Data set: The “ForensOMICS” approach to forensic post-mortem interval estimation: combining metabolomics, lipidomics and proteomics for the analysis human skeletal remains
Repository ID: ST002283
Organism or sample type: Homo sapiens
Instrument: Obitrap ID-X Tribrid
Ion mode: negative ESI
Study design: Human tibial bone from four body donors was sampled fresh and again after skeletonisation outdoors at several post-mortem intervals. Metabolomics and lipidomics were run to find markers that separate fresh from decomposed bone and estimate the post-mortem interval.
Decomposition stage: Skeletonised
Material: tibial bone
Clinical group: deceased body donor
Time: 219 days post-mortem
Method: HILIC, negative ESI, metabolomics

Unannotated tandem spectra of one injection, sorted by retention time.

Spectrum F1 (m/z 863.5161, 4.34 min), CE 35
98.9855 15
98.9995 17
100.9330 100
104.9606 17
115.9199 66
141.9705 22
144.9223 59
147.8238 21
158.0566 23
158.9745 59
293.2250 27
358.1443 25
836.5663 27

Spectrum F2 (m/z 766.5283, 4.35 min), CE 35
123.8698 5
130.0869 7
178.2229 7
228.9345 6
231.8024 7
335.7010 8
357.1482 8
397.9732 7
461.3932 9
462.3945 9
463.3969 16
480.4052 21
481.4092 13
492.2587 8
690.9064 10
719.5576 12
720.5599 100
766.5258 13

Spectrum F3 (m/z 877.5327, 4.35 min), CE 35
99.9250 4
100.9329 82
115.9200 59
116.9278 3
128.8266 1
158.9745 100
176.0994 2
210.1463 1
215.8042 1
226.2340 1
373.0054 2
601.5870 2
712.3484 2
739.0967 2
769.2979 2

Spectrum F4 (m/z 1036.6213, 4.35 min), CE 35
101.0345 32
118.9930 38
221.8981 47
232.7328 60
244.7517 49
438.0424 50
658.0133 65
802.9897 54
990.6170 100

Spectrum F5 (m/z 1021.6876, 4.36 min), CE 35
186.9217 15
311.1634 19
319.2214 15
329.7477 21
343.3753 21
395.7239 17
495.2417 71
534.9829 21
639.5200 19
686.8791 17
709.1572 20
732.7546 16
748.6002 18
790.4960 18
863.2078 18
887.6301 73
931.6564 100
975.6802 36

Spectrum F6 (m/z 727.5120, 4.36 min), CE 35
130.0875 11
140.0714 2
168.1145 8
186.1252 6
199.1818 2
243.1721 3
282.2809 4
312.2661 3
351.3026 5
381.2877 2
425.2779 8
434.3763 45
452.3870 49
464.3857 2
482.3980 16
617.5391 2
691.5405 100
727.5175 67

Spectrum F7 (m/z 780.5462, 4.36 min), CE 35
88.8627 6
98.8892 6
99.8862 5
103.9687 8
108.0255 7
119.9459 8
121.1371 8
125.9743 8
142.0532 9
158.1085 12
197.0076 10
370.7181 12
460.3911 14
552.9959 13
717.5499 69
740.7001 12
780.5458 100

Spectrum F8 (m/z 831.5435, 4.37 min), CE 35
96.9593 3
104.9150 2
112.9849 100
134.1598 3
139.0063 10
176.0794 4
215.1568 4
219.1741 4
374.0330 4
460.3885 5
482.7704 4
548.3664 4
575.1739 4
717.5513 16
831.5386 5

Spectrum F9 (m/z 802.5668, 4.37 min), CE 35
103.1004 1
130.0863 7
142.8710 2
151.9722 2
168.1132 5
186.1232 6
195.9701 3
226.1173 3
333.3756 3
355.7466 3
424.8182 3
425.2743 6
426.0290 3
460.3884 30
478.3987 38
508.4095 25
717.5500 100

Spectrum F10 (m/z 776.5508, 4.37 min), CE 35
122.0707 6
125.0325 6
130.0862 10
158.9762 6
166.1829 5
168.1132 15
224.8721 7
243.0152 6
281.8300 7
434.3725 43
439.2318 7
449.3109 6
452.3835 40
482.3943 35
544.0201 7
622.1093 8
691.5350 100
730.5530 21

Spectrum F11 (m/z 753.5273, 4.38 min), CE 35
130.0863 6
168.1128 6
186.1233 5
199.1801 2
243.1693 3
308.2938 2
312.2633 3
365.3166 1
377.3150 4
425.2740 7
460.3880 35
478.3985 41
490.3994 1
508.4091 15
643.5490 2
717.5499 100
753.5259 68

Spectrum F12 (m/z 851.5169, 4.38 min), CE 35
89.8601 2
100.9329 74
115.9199 44
135.8755 3
152.1879 3
158.9744 100
246.9787 4
407.2490 4
623.5992 4
689.5532 4
803.6886 4
